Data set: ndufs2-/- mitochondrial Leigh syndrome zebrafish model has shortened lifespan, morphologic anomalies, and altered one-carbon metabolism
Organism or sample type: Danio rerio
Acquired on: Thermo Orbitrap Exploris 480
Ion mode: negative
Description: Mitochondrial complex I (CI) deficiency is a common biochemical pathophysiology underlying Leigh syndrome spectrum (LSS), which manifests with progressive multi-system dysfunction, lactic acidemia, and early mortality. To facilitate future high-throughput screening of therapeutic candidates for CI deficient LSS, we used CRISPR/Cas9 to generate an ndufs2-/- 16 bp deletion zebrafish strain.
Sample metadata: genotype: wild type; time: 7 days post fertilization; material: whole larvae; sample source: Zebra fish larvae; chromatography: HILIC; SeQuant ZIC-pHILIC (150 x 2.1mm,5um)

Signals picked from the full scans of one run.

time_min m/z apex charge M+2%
3.63 159.103 1.2e6 1 -
3.63 231.996 4.8e5 - -
3.63 130.015 3.2e5 - -
3.63 247.970 2.9e5 - -
3.63 186.018 2.5e5 - -
3.63 225.988 2.3e5 - -
3.63 217.018 1.5e5 - -
3.63 99.045 1.3e5 - -
3.63 137.025 1.3e5 - -
3.63 121.944 1.1e5 - -
3.65 294.984 1.0e6 - -
3.65 99.009 5.9e5 - -
3.65 229.039 3.1e5 - -
3.65 207.951 3.1e5 - -
3.65 675.301 2.9e5 - -
3.65 215.050 2.6e5 - -
3.65 118.970 1.9e5 - -
3.65 219.007 1.7e5 - -
3.65 126.953 1.6e5 - -
3.65 144.042 1.5e5 - -
3.65 250.097 1.3e5 - -
3.65 127.004 1.3e5 - -
3.65 110.025 1.3e5 - -
3.65 256.989 1.1e5 - -
3.68 300.992 7.3e5 - -
3.68 159.067 6.5e5 - -
3.68 116.973 4.9e5 - -
3.68 254.992 3.5e5 - -
3.68 336.969 2.7e5 - -
3.68 193.088 2.7e5 - -
3.68 155.072 2.6e5 - -
3.68 242.177 2.5e5 - -
3.68 223.925 2.4e5 - -
3.68 108.902 2.4e5 - -
3.68 178.989 2.4e5 - -
3.68 192.034 1.7e5 - -
3.68 509.345 1.7e5 - -
3.68 330.920 1.3e5 - -
3.68 382.995 1.3e5 - -
3.68 298.240 1.2e5 - -
3.70 157.051 1.3e6 - -
3.70 293.177 1.1e6 - -
3.70 187.966 5.1e5 - -
3.70 248.977 4.3e5 - -
3.70 339.099 4.1e5 - -
3.70 212.988 3.3e5 - -
3.70 126.031 3.0e5 - -
3.70 237.125 2.5e5 - -
3.70 161.022 1.9e5 - -
3.70 123.034 1.7e5 - -
3.70 208.972 1.6e5 - -
3.70 154.088 1.6e5 - -
3.70 462.908 1.5e5 - -
3.70 305.929 1.2e5 - -
3.70 183.067 1.1e5 - -
3.72 121.031 3.2e5 - -
3.72 232.925 2.4e5 - -
3.72 249.079 1.7e5 - -
3.72 185.028 1.5e5 - -
3.72 113.061 1.4e5 - -
3.72 295.047 1.4e5 - -
3.72 152.011 1.3e5 - -
3.72 164.036 1.2e5 - -
3.75 546.283 1.5e6 1 -
3.75 124.002 9.1e5 - -
3.75 203.033 6.0e5 - -
3.75 562.257 4.5e5 1 -
3.75 208.073 4.3e5 - -
3.75 697.283 2.3e5 - -
3.75 508.888 1.9e5 - -
3.75 748.503 1.9e5 - -
3.75 361.013 1.9e5 - -
3.75 248.969 1.8e5 - -
3.75 713.257 1.7e5 - -
3.75 183.103 1.4e5 - -
3.75 329.973 1.3e5 - -
3.75 364.189 1.1e5 - -
3.75 289.955 1.1e5 - -
3.77 248.081 2.0e6 2 -
3.77 185.969 1.7e6 - -
3.77 210.014 1.3e6 - -
3.77 246.008 1.2e6 1 -
3.77 430.010 1.1e6 1 -
3.77 445.984 4.3e5 - -
3.77 327.182 4.2e5 - -
3.77 201.943 4.1e5 - -
3.77 210.983 3.8e5 - -
3.77 272.030 3.7e5 - -
3.77 248.978 2.7e5 - -
3.77 221.155 2.6e5 - -
3.77 137.036 2.4e5 - -
3.77 313.999 2.3e5 - -
3.77 352.943 2.2e5 - -
3.77 255.088 2.0e5 - -
3.77 524.313 1.8e5 - -
3.77 620.215 1.6e5 - -
3.77 203.940 1.5e5 - -
3.77 211.098 1.5e5 - -
3.77 257.176 1.5e5 - -
3.77 193.001 1.4e5 - -
3.77 185.155 1.2e5 - -
3.77 127.015 1.2e5 - -
3.80 119.976 9.2e5 - -
3.80 164.987 5.0e5 - -
3.80 252.573 5.0e5 - -
3.80 316.966 4.7e5 - -
3.80 125.025 2.3e5 - -
3.80 292.017 1.9e5 - -
3.80 174.965 1.2e5 - -
3.82 220.048 1.6e6 1 -
3.82 208.986 1.3e6 - -
3.82 129.056 1.0e6 - -
3.82 514.286 9.4e5 - -
3.82 236.106 2.9e5 - -
3.82 119.947 2.7e5 - -
3.82 226.997 1.9e5 - -
3.82 87.045 1.7e5 - -
3.82 791.545 1.5e5 - -
3.82 524.313 1.4e5 - -
3.82 247.119 1.3e5 - -
3.82 456.898 1.2e5 - -
3.84 190.055 5.3e5 - -
3.84 223.002 3.8e5 - -
3.84 241.073 2.8e5 - -
3.84 314.209 2.2e5 - -
3.84 187.025 1.7e5 - -
3.84 198.955 1.5e5 - -
3.84 526.836 1.3e5 - -
3.84 255.028 1.3e5 - -
3.84 299.260 1.2e5 - -
3.87 118.059 4.5e5 - -
3.87 247.113 4.1e5 - -
3.87 233.097 2.1e5 - -
3.87 257.240 1.6e5 - -
3.87 334.178 1.3e5 - -
3.89 248.978 2.6e5 - -
3.89 332.166 2.6e5 - -
3.89 249.971 2.4e5 - -
3.89 348.160 2.1e5 - -
3.89 121.032 1.4e5 - -
3.89 172.031 1.4e5 - -
3.89 219.052 1.4e5 - -
3.89 201.041 1.2e5 - -
3.91 238.059 1.5e5 - -
3.91 389.187 1.3e5 - -
3.94 101.025 1.1e6 - -
3.94 515.289 2.5e5 - -
3.94 183.007 1.7e5 - -
3.99 312.050 1.7e5 - -
4.01 92.928 5.5e5 - -
4.01 248.970 2.1e5 - -
4.01 151.040 1.4e5 - -
4.06 281.061 2.9e5 - -
4.08 215.141 3.0e5 - -
4.10 300.194 8.1e5 - -
4.10 146.966 3.2e5 - -
4.10 134.895 1.3e5 - -
4.13 248.970 1.9e5 - -
4.18 284.269 2.1e6 1 -
4.18 133.051 1.7e5 - -
4.20 94.925 3.7e5 - -
4.22 199.062 1.3e5 - -
4.25 204.053 1.3e5 - -
4.27 302.067 1.1e6 - -
4.27 158.083 2.0e5 - -
4.30 309.096 3.6e5 - -
4.32 134.048 9.2e5 1 -
4.34 497.169 1.4e5 - -
4.34 458.895 1.3e5 - -
4.37 283.268 2.1e5 - -
4.39 210.018 2.6e5 - -
4.39 301.197 1.3e5 - -
4.42 174.041 1.4e5 - -
4.42 236.005 1.2e5 - -
4.44 304.064 3.9e5 - -
4.44 189.077 1.2e5 - -
4.46 741.904 3.9e5 2 -
4.46 316.189 3.2e5 - -
4.46 151.007 3.1e5 - -
4.46 266.090 2.2e5 - -
4.46 293.151 1.6e5 - -
4.46 303.070 1.4e5 - -
4.46 83.050 1.2e5 - -
4.49 326.112 5.4e5 - -
4.49 502.289 4.5e5 1 -
4.49 611.381 4.1e5 1 -
4.49 624.317 3.1e5 1 -
4.49 334.145 2.2e5 - -
4.49 428.252 2.1e5 - -
4.49 376.175 1.7e5 - -
4.49 318.150 1.5e5 - -
4.49 442.268 1.5e5 - -
4.49 561.272 1.4e5 - -
4.49 488.274 1.1e5 - -
4.51 147.067 9.7e5 1 -
4.51 357.215 4.7e5 1 -
4.51 398.214 1.2e5 - -
4.54 357.179 6.4e5 1 -
4.54 401.241 5.2e5 1 -
4.54 537.235 4.6e5 1 -
4.54 136.992 2.8e5 - -
4.54 458.263 2.8e5 - -
4.54 523.256 2.1e5 1 -
4.54 224.166 1.6e5 - -
4.54 273.110 1.6e5 - -
4.54 472.242 1.5e5 - -
4.54 304.134 1.3e5 - -
4.56 720.899 8.9e5 2 -
4.56 729.398 1.3e5 - -
4.58 186.114 5.8e5 1 -
4.58 255.236 2.2e5 - -
4.58 227.141 1.7e5 - -
4.58 484.279 1.7e5 - -
4.58 283.270 1.4e5 - -
4.58 366.215 1.2e5 - -
4.61 82.954 1.8e6 - -
4.61 295.082 8.2e5 - -
4.61 234.081 8.2e5 1 -
4.61 539.251 7.2e5 1 -
4.61 299.578 1.6e5 - -
4.63 201.125 8.9e5 - -
4.63 177.023 7.9e5 - -
4.63 85.030 6.8e5 - -
4.63 164.987 3.4e5 - -
4.63 373.210 2.6e5 - -
4.63 713.354 2.6e5 - -
4.63 444.247 2.3e5 - -
4.63 343.199 2.1e5 - -
4.63 261.135 2.0e5 - -
4.63 728.896 1.8e5 1 -
4.63 209.013 1.1e5 - -
4.66 294.079 4.9e5 - -
4.66 286.178 3.6e5 1 -
4.66 148.062 3.3e5 - -
4.66 145.087 1.5e5 - -
4.66 474.066 1.2e5 - -
4.68 167.932 4.4e5 - -
4.68 83.014 2.8e5 - -
4.68 379.063 2.7e5 - -
4.68 112.052 2.4e5 - -
4.68 283.982 2.2e5 - -
4.68 233.954 1.6e5 - -
4.68 265.120 1.4e5 - -
4.68 482.958 1.2e5 - -
4.68 256.046 1.2e5 - -
4.68 711.870 1.1e5 - -
4.70 190.895 1.3e6 - -
4.70 299.077 4.0e5 - -
4.70 302.977 3.1e5 - -
4.70 461.059 2.5e5 - -
4.70 458.092 2.5e5 - -
4.70 272.041 1.6e5 - -
4.70 169.929 1.5e5 - -
4.70 633.141 1.5e5 - -
4.70 480.240 1.4e5 - -
4.70 762.159 1.3e5 - -
4.70 286.982 1.2e5 - -
4.73 400.028 1.7e6 1 33
4.73 392.062 6.0e5 - -
4.73 366.984 5.8e5 - -
4.73 137.036 5.3e5 - -
4.73 368.981 5.0e5 - -
4.73 336.038 4.4e5 - -
4.73 192.892 3.0e5 - -
4.73 338.035 3.0e5 - -
4.73 206.869 2.8e5 - -
4.73 387.226 2.6e5 - -
4.73 294.094 2.5e5 - -
4.73 256.971 2.5e5 - -
4.73 166.916 2.0e5 - -
4.73 717.103 2.0e5 - -
4.73 250.958 1.7e5 - -
4.73 733.077 1.7e5 - -
4.73 367.979 1.5e5 - -
4.73 226.966 1.5e5 - -
4.73 84.959 1.5e5 - -
4.73 224.969 1.5e5 - -
4.73 468.240 1.2e5 - -
4.75 611.159 1.7e6 1 -
4.75 294.081 8.8e5 - -
4.75 294.080 8.5e5 - -
4.75 235.109 5.0e5 - -
4.75 204.872 3.9e5 - -
4.75 416.002 3.6e5 - -
4.75 494.255 1.7e5 2 -
4.75 294.074 1.7e5 - -
4.75 418.000 1.6e5 - -
4.75 297.093 1.6e5 - -
4.75 627.318 1.5e5 - -
4.75 627.376 1.5e5 - -
4.75 298.248 1.2e5 - -
4.78 164.058 1.2e6 1 -
4.78 440.107 6.3e5 1 -
4.78 441.140 4.9e5 - -
4.78 482.255 3.1e5 2 -
4.78 207.040 2.6e5 - -
4.78 332.049 1.7e5 - -
4.78 336.157 1.7e5 - -
4.78 379.044 1.5e5 - -
4.78 389.084 1.5e5 - -
4.78 443.137 1.5e5 - -
4.78 709.137 1.3e5 - -
4.78 652.312 1.3e5 - -
4.78 693.163 1.2e5 - -
4.78 226.778 1.2e5 - -
4.78 235.061 1.1e5 - -
4.80 627.133 6.9e5 1 -
4.80 231.136 6.7e5 - -
4.80 590.174 2.7e5 - -
4.80 669.118 1.8e5 - -
4.80 226.777 1.5e5 - -
4.80 414.237 1.4e5 - -
4.80 195.088 1.4e5 - -
4.80 519.258 1.3e5 - -
4.80 685.092 1.2e5 - -
4.80 906.252 1.1e5 - -
4.82 452.106 1.7e6 1 -
4.82 177.023 1.2e6 1 -
4.82 352.044 7.2e5 1 34
4.82 330.062 4.6e5 - -
4.82 612.163 4.5e5 - -
4.82 206.069 2.6e5 - -
4.82 110.976 2.3e5 - -
4.82 928.233 2.0e5 - -
4.82 240.975 1.9e5 - -
4.82 332.059 1.8e5 - -
4.82 944.207 1.7e5 - -
4.82 671.375 1.6e5 - -
4.85 85.005 1.6e6 - -
4.85 296.089 1.3e6 - -
4.85 468.080 6.2e5 1 -
4.85 445.085 5.0e5 1 -
4.85 145.051 5.0e5 - -
4.85 320.041 4.8e5 - -
4.85 906.460 3.5e5 2 -
4.85 251.079 3.5e5 - -
4.85 534.109 2.9e5 - -
4.85 272.162 2.9e5 - -
4.85 368.018 2.5e5 - -
4.85 481.248 2.3e5 2 -
4.85 208.065 2.0e5 - -
4.85 337.036 2.0e5 - -
4.85 436.097 1.5e5 - -
4.85 92.026 1.5e5 - -
4.85 554.156 1.3e5 - -
4.85 907.964 1.3e5 - -
4.85 277.087 1.3e5 - -
4.85 670.380 1.2e5 - -
4.85 101.061 1.2e5 - -
4.87 306.059 5.2e5 - -
4.87 178.037 3.7e5 - -
4.87 280.087 3.6e5 - -
4.87 302.005 2.1e5 - -
4.87 303.084 2.0e5 - -
4.87 550.083 2.0e5 - -
4.87 157.014 1.7e5 - -
4.87 510.065 1.6e5 - -
4.87 322.038 1.5e5 - -
4.87 200.019 1.2e5 - -
4.87 660.342 1.2e5 - -
4.87 526.038 1.1e5 - -
4.90 231.136 1.4e6 1 -
4.90 224.060 1.1e6 - -
4.90 357.081 1.0e6 1 -
4.90 171.008 4.2e5 - -
4.90 887.452 3.6e5 2 -
4.90 285.272 2.7e5 - -
4.90 907.463 2.5e5 - -
4.90 569.128 2.4e5 - -
4.90 173.005 1.8e5 - -
4.90 379.101 1.6e5 - -
4.90 138.056 1.4e5 - -
4.90 489.066 1.3e5 - -
4.90 373.078 1.2e5 - -
4.90 332.184 1.2e5 - -
4.90 290.119 1.1e5 - -
4.92 293.052 1.5e6 1 -
4.92 553.154 6.4e5 1 -
4.92 286.031 4.7e5 - -
4.92 136.029 4.0e5 - -
4.92 173.046 3.5e5 - -
4.92 192.990 3.0e5 - -
4.92 272.056 2.9e5 - -
4.92 219.081 2.6e5 - -
4.92 462.204 2.0e5 - -
4.92 245.078 1.9e5 - -
4.92 532.170 1.7e5 - -
4.92 296.035 1.7e5 - -
4.92 191.020 1.6e5 - -
4.92 233.009 1.6e5 - -
4.92 403.053 1.4e5 - -
4.94 84.951 1.2e6 - -
4.94 217.035 7.1e5 - -
4.94 309.026 5.3e5 - -
4.94 294.038 4.9e5 - -
4.94 236.075 2.5e5 - -
4.94 901.969 2.1e5 2 -
4.94 375.055 2.1e5 - -
4.94 346.163 1.9e5 - -
4.94 249.110 1.7e5 - -
